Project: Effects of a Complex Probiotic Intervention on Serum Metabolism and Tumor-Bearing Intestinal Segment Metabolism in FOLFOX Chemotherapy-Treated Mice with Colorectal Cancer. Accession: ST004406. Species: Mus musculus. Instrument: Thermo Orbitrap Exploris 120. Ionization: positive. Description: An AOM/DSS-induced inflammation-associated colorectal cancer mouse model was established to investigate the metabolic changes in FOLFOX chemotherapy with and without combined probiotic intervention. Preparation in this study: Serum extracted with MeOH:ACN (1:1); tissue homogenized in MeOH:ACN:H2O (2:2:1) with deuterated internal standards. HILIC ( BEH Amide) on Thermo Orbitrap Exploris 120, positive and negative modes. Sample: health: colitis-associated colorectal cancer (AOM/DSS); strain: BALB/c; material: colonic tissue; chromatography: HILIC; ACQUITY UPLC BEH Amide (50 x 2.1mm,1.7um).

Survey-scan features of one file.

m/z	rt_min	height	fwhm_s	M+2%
302.090	2.96	3.5e5	3	-
170.118	2.96	3.3e5	8	-
702.542	2.96	2.8e5	5	-
226.105	2.97	3.4e6	3	-
199.144	2.97	3.1e6	3	-
85.030	2.97	2.7e6	3	-
214.039	2.97	2.7e6	3	-
198.061	2.97	2.2e6	3	-
145.049	2.97	2.0e6	3	-
239.087	2.97	1.7e6	3	-
329.032	2.97	1.3e6	4	-
307.065	2.97	1.1e6	3	-
296.124	2.97	1.1e6	3	-
144.102	2.97	1.0e6	5	-
307.222	2.97	8.2e5	3	-
286.114	2.97	6.6e5	3	-
185.960	2.97	5.7e5	6	-
769.558	2.97	3.6e5	5	-
144.032	2.97	2.8e5	9	-
129.113	2.98	5.7e5	12	-
134.117	2.98	5.3e5	5	-
160.901	2.99	2.3e6	3	-
201.934	2.99	1.3e6	5	-
78.956	2.99	3.1e5	3	-
278.952	3.00	2.8e6	3	30
289.959	3.00	2.2e6	3	-
193.980	3.00	1.9e6	2	-
232.842	3.00	1.8e6	2	-
294.929	3.00	1.8e6	3	-
183.005	3.00	1.6e6	5	-
316.785	3.00	1.5e6	2	-
370.754	3.00	1.0e6	2	-
189.967	3.00	3.8e5	7	-
279.110	3.00	3.6e5	5	-
387.936	3.01	3.2e6	3	-
316.920	3.01	2.9e6	6	19
340.056	3.01	2.5e6	3	-
376.929	3.01	2.1e6	7	42
218.943	3.01	1.8e6	7	-
485.913	3.01	1.5e6	3	-
392.906	3.01	1.5e6	6	-
221.186	3.01	1.4e6	3	-
583.890	3.01	1.2e6	3	-
176.864	3.01	1.1e6	7	-
193.998	3.01	1.0e6	3	-
438.033	3.01	8.1e5	2	-
389.934	3.01	6.6e5	3	-
490.883	3.01	6.2e5	5	-
536.010	3.01	5.7e5	3	-
454.832	3.01	4.6e5	5	-
274.910	3.01	4.2e5	7	-
672.718	3.01	4.1e5	5	-
179.877	3.01	3.8e5	7	-
394.904	3.01	3.1e5	6	-
193.961	3.01	3.0e5	5	-
192.906	3.02	2.8e6	5	-
414.897	3.02	1.8e6	5	-
334.873	3.02	1.3e6	5	-
122.924	3.02	9.3e5	5	-
474.906	3.02	8.9e5	6	45
166.951	3.02	8.1e5	5	-
681.867	3.02	7.1e5	3	-
237.892	3.02	6.8e5	5	-
294.879	3.02	5.7e5	5	-
194.905	3.02	5.5e5	5	-
416.895	3.02	5.1e5	5	-
335.868	3.02	4.8e5	5	-
112.896	3.02	4.2e5	7	-
588.860	3.02	4.1e5	4	-
769.703	3.02	4.1e5	5	-
334.919	3.02	3.5e5	5	-
631.783	3.02	3.2e5	5	-
473.783	3.02	3.1e5	5	-
77.928	3.02	3.0e5	5	-
612.850	3.02	2.8e5	3	-
552.809	3.02	2.7e5	5	-
920.756	3.03	3.9e6	3	72
434.867	3.03	3.7e6	4	6
960.691	3.03	3.6e6	3	105
238.913	3.03	3.3e6	5	-
584.814	3.03	3.0e6	4	57
728.799	3.03	2.4e6	3	-
716.746	3.03	1.9e6	3	-
318.878	3.03	1.9e6	4	-
814.723	3.03	1.8e6	3	-
826.778	3.03	1.8e6	3	-
964.671	3.03	1.8e6	3	-
1060.660	3.03	1.7e6	3	-
815.719	3.03	1.6e6	3	-
912.700	3.03	1.5e6	3	-
1058.668	3.03	1.4e6	3	-
1018.733	3.03	1.3e6	3	-
512.874	3.03	1.3e6	4	-
813.725	3.03	1.2e6	3	-
670.758	3.03	1.2e6	3	-
883.679	3.03	1.1e6	3	-
696.780	3.03	1.1e6	3	-
834.689	3.03	1.0e6	3	-
835.685	3.03	9.8e5	3	-
220.901	3.03	9.8e5	5	-
715.748	3.03	9.7e5	3	-
785.700	3.03	9.4e5	3	-
736.713	3.03	9.3e5	3	-
514.832	3.03	9.2e5	3	-
933.663	3.03	8.3e5	3	-
924.755	3.03	8.1e5	3	-
737.705	3.03	8.0e5	3	-
982.651	3.03	8.0e5	3	-
610.851	3.03	8.0e5	3	-
932.667	3.03	7.5e5	3	-
432.852	3.03	6.9e5	5	-
1030.644	3.03	6.7e5	3	-
80.534	3.03	6.6e5	3	-
320.876	3.03	6.3e5	4	-
572.783	3.03	6.1e5	3	-
572.882	3.03	6.0e5	5	-
784.705	3.03	5.7e5	3	-
74.085	3.03	5.5e5	3	-
1002.616	3.03	5.5e5	3	-
815.224	3.03	5.4e5	3	-
416.855	3.03	5.4e5	3	-
534.845	3.03	5.4e5	2	-
687.726	3.03	5.3e5	3	-
833.692	3.03	5.3e5	3	-
490.833	3.03	5.2e5	4	-
638.737	3.03	5.0e5	3	-
390.858	3.03	4.7e5	5	-
904.641	3.03	4.7e5	3	-
1011.674	3.03	4.6e5	3	-
817.211	3.03	4.5e5	3	-
433.845	3.03	4.5e5	4	-
84.971	3.03	4.4e5	3	-
514.871	3.03	4.3e5	3	-
516.832	3.03	4.0e5	4	-
886.656	3.03	3.9e5	4	-
748.762	3.03	3.8e5	3	-
650.786	3.03	3.7e5	5	-
902.648	3.03	3.6e5	3	-
362.904	3.03	3.6e5	4	-
334.865	3.03	3.3e5	4	-
614.812	3.03	3.3e5	5	-
931.670	3.03	3.2e5	3	-
718.239	3.03	3.1e5	3	-
1033.621	3.03	3.1e5	3	-
308.849	3.03	3.1e5	5	-
574.881	3.03	3.0e5	5	-
808.765	3.03	2.8e5	3	-
670.859	3.03	2.7e5	4	-
418.854	3.03	2.6e5	3	-
530.826	3.04	3.8e6	5	50
136.933	3.04	2.0e6	5	-
136.945	3.04	2.0e6	3	-
388.860	3.04	1.5e6	5	-
632.783	3.04	1.4e6	4	-
474.803	3.04	1.3e6	5	-
376.825	3.04	1.1e6	5	-
836.679	3.04	9.8e5	3	-
804.672	3.04	9.7e5	3	-
138.944	3.04	9.6e5	5	-
624.750	3.04	9.6e5	5	-
934.654	3.04	6.8e5	3	-
669.737	3.04	6.4e5	4	-
688.720	3.04	6.4e5	3	-
212.068	3.04	5.7e5	3	-
735.717	3.04	5.5e5	3	-
855.653	3.04	5.3e5	3	-
610.719	3.04	4.8e5	5	-
837.672	3.04	4.7e5	3	-
722.728	3.04	4.6e5	3	-
588.812	3.04	4.6e5	3	-
136.928	3.04	4.4e5	5	-
903.646	3.04	3.4e5	3	-
236.899	3.04	3.3e5	4	-
208.014	3.04	3.1e5	5	-
837.176	3.04	2.8e5	3	-
1063.641	3.04	2.8e5	3	-
138.931	3.04	2.6e5	5	-
630.781	3.06	2.6e6	5	-
428.796	3.06	2.5e6	5	-
180.871	3.06	2.3e6	8	-
532.805	3.06	1.4e6	5	-
140.936	3.06	1.1e6	5	-
526.772	3.06	1.0e6	5	-
570.760	3.06	1.0e6	5	-
608.718	3.06	9.1e5	5	-
182.888	3.06	8.8e5	4	-
280.865	3.06	8.5e5	4	-
378.842	3.06	7.9e5	3	-
728.760	3.06	7.8e5	5	-
534.805	3.06	7.8e5	5	-
966.645	3.06	6.8e5	4	-
706.695	3.06	6.8e5	5	-
380.839	3.06	5.3e5	3	-
572.761	3.06	5.1e5	5	-
985.621	3.06	4.8e5	3	-
184.885	3.06	4.4e5	3	-
634.766	3.06	4.3e5	5	-
282.862	3.06	3.5e5	3	-
905.632	3.06	3.5e5	3	-
381.159	3.06	2.6e5	4	-
472.785	3.07	2.7e6	6	-
86.909	3.07	2.5e6	5	-
332.817	3.07	2.2e6	6	-
274.852	3.07	1.7e6	7	-
338.076	3.07	1.5e6	3	-
156.042	3.07	1.5e6	4	-
632.762	3.07	1.5e6	4	-
474.784	3.07	1.3e6	5	-
374.809	3.07	1.2e6	5	-
670.718	3.07	9.2e5	2	-
510.741	3.07	7.6e5	4	-
770.684	3.07	7.2e5	4	-
534.784	3.07	6.6e5	3	-
222.823	3.07	6.1e5	4	-
741.531	3.07	5.7e5	6	-
276.850	3.07	5.5e5	7	-
512.741	3.07	3.1e5	6	-
336.852	3.07	3.0e5	6	-
334.814	3.07	3.0e5	6	-
412.764	3.08	2.8e6	4	-
414.762	3.08	1.2e6	5	-
474.764	3.08	1.2e6	5	-
634.740	3.08	7.3e5	3	-
572.739	3.08	6.4e5	3	-
120.095	3.08	6.0e5	5	-
672.698	3.08	5.9e5	3	-
476.763	3.08	5.5e5	4	-
376.807	3.08	4.7e5	5	-
186.052	3.08	3.7e5	5	-
224.821	3.08	3.2e5	4	-
98.926	3.08	2.8e5	8	-
120.121	3.08	2.7e5	3	-
468.731	3.08	2.7e5	3	-
260.171	3.09	6.5e5	3	-
305.093	3.09	5.7e5	3	-
674.675	3.09	5.6e5	4	-
636.719	3.09	5.0e5	4	-
138.919	3.09	4.5e5	6	-
102.087	3.09	3.9e5	3	-
536.763	3.09	3.8e5	4	-
574.718	3.09	3.4e5	4	-
338.832	3.09	3.4e5	5	-
200.068	3.09	3.4e5	2	-
774.632	3.09	2.9e5	4	-
812.590	3.09	2.7e5	3	-
232.842	3.10	3.0e6	7	-
370.754	3.10	2.4e6	5	-
414.744	3.10	1.7e6	5	-
376.788	3.10	1.3e6	7	-
276.831	3.10	1.0e6	6	-
372.752	3.10	9.9e5	5	-
576.699	3.10	9.8e5	5	-
234.840	3.10	9.2e5	7	-
676.653	3.10	9.0e5	4	63
416.742	3.10	7.6e5	5	-
514.699	3.10	7.1e5	5	-
478.742	3.10	6.8e5	5	-
452.700	3.10	5.2e5	5	-
129.113	3.10	4.8e5	12	-
378.786	3.10	4.7e5	5	-
318.783	3.10	4.4e5	6	-
876.568	3.10	4.1e5	3	77
538.743	3.10	4.0e5	6	-
838.612	3.10	3.5e5	5	76
278.829	3.10	3.1e5	7	-
286.105	3.11	3.4e6	3	-
476.744	3.11	1.6e6	5	-
638.699	3.11	1.6e6	6	59
162.112	3.11	1.3e6	3	-
120.096	3.11	1.0e6	13	-
120.096	3.11	9.9e5	9	-
127.050	3.11	6.7e5	12	-
578.698	3.11	4.6e5	6	-
776.611	3.11	4.3e5	5	91
120.109	3.11	4.0e5	14	-
738.654	3.11	4.0e5	5	76
516.698	3.11	3.6e5	4	-
164.109	3.11	3.5e5	4	-
188.128	3.11	3.3e5	3	-
227.032	3.11	2.9e5	3	-
204.134	3.11	2.7e5	3	-
438.788	3.11	2.6e5	6	-
415.738	3.12	3.5e5	10	-
114.031	3.13	4.0e6	3	-
218.139	3.13	3.5e6	3	-
195.881	3.13	4.4e5	12	-
116.030	3.13	2.8e5	3	-
122.082	3.14	1.2e6	3	-
161.198	3.14	3.4e5	3	-
158.188	3.14	3.4e5	3	-
167.244	3.16	2.4e6	3	-
83.120	3.16	1.2e6	4	-
170.254	3.16	5.8e5	3	-
333.793	3.16	3.9e5	12	-
186.216	3.16	2.8e5	4	-
146.081	3.17	1.1e6	5	-
177.087	3.17	9.0e5	3	-
130.086	3.17	8.3e5	4	-
146.027	3.17	5.0e5	3	-
282.903	3.17	3.6e5	3	-
252.999	3.17	3.0e5	3	-
354.780	3.17	2.8e5	11	-
217.118	3.18	4.1e6	3	-
260.124	3.18	1.0e6	5	-
332.031	3.18	7.1e5	8	-
276.065	3.18	3.8e5	7	-
124.024	3.18	3.2e5	12	-
369.987	3.18	2.8e5	7	-
196.097	3.19	1.6e6	3	-
170.117	3.19	1.4e6	8	-
202.119	3.19	6.8e5	3	-
186.112	3.19	5.1e5	5	-
201.117	3.20	9.2e5	4	-
212.092	3.20	8.1e5	3	-
131.118	3.20	5.8e5	8	-
237.160	3.20	3.6e5	6	-
130.097	3.21	2.9e6	13	-
118.086	3.21	2.6e6	5	-
283.062	3.21	2.3e6	4	10
198.076	3.21	1.9e6	3	-
184.090	3.21	1.6e6	4	7
140.002	3.21	9.2e5	12	-
112.087	3.21	8.8e5	8	-
144.102	3.21	6.2e5	3	-
228.080	3.21	5.1e5	4	-
174.149	3.21	5.0e5	3	-
146.092	3.21	3.6e5	4	-
157.097	3.21	3.3e5	5	-
199.119	3.21	3.0e5	4	-
277.827	3.21	2.8e5	11	-
104.070	3.22	3.9e6	3	-
132.102	3.22	2.2e6	6	-
188.103	3.22	2.1e6	3	-
165.051	3.22	1.8e6	12	15
195.113	3.22	5.5e5	3	-
156.149	3.22	4.9e5	8	-
329.182	3.22	4.2e5	3	-
283.009	3.22	3.6e5	3	-
127.097	3.22	3.3e5	8	-
150.058	3.22	3.3e5	12	-
516.314	3.22	3.2e5	2	-
300.811	3.22	2.6e5	10	-
148.097	3.24	4.0e6	8	-
230.186	3.24	2.3e6	4	-
160.108	3.24	2.2e6	4	-
173.103	3.24	1.3e6	8	-
74.096	3.24	1.2e6	8	-
216.123	3.24	1.2e6	3	-
205.118	3.24	1.1e6	8	-
245.161	3.24	1.1e6	4	-
70.065	3.24	1.1e6	13	-
181.028	3.24	8.1e5	12	-
109.076	3.24	7.5e5	6	-
298.813	3.24	7.4e5	11	-
234.133	3.24	6.7e5	3	-
97.076	3.24	6.2e5	8	-
208.133	3.24	5.1e5	3	-
274.274	3.24	4.3e5	8	-
168.065	3.24	3.8e5	3	-
117.102	3.24	3.5e5	19	-
189.123	3.24	3.0e5	5	-
146.165	3.25	2.7e6	8	-
160.901	3.25	2.4e6	12	-
241.155	3.25	1.6e6	8	-
203.139	3.25	1.5e6	6	-
144.982	3.25	7.7e5	7	-
75.055	3.25	6.6e5	12	-
162.899	3.25	4.1e5	12	-
146.980	3.25	4.0e5	6	-
120.111	3.25	3.7e5	7	-
74.071	3.25	3.2e5	8	-
84.081	3.25	3.2e5	8	-
216.868	3.25	3.2e5	9	-
282.119	3.25	3.1e5	8	-
127.123	3.25	3.0e5	8	-
222.988	3.25	3.0e5	3	-
90.091	3.25	2.8e5	12	-
83.060	3.26	2.0e6	8	-
147.076	3.26	1.9e6	5	-
114.066	3.26	1.3e6	12	-
171.149	3.26	1.2e6	9	-
134.081	3.26	7.9e5	3	-
145.108	3.26	7.2e5	8	-
129.066	3.26	7.0e5	3	-
159.076	3.26	3.5e5	3	-
88.112	3.26	3.5e5	9	-
152.070	3.26	2.9e5	7	-
88.076	3.26	2.8e5	6	-
86.096	3.26	2.8e5	14	-
116.070	3.27	4.0e6	9	-
288.203	3.27	2.5e6	3	-
276.166	3.27	1.8e6	3	-
258.145	3.27	1.6e6	3	-
128.071	3.27	1.1e6	3	-
72.081	3.27	1.1e6	8	-
89.107	3.27	9.5e5	7	-
213.123	3.27	9.1e5	4	-
178.107	3.27	8.6e5	3	-
317.193	3.27	7.6e5	7	-
215.139	3.27	7.3e5	6	-
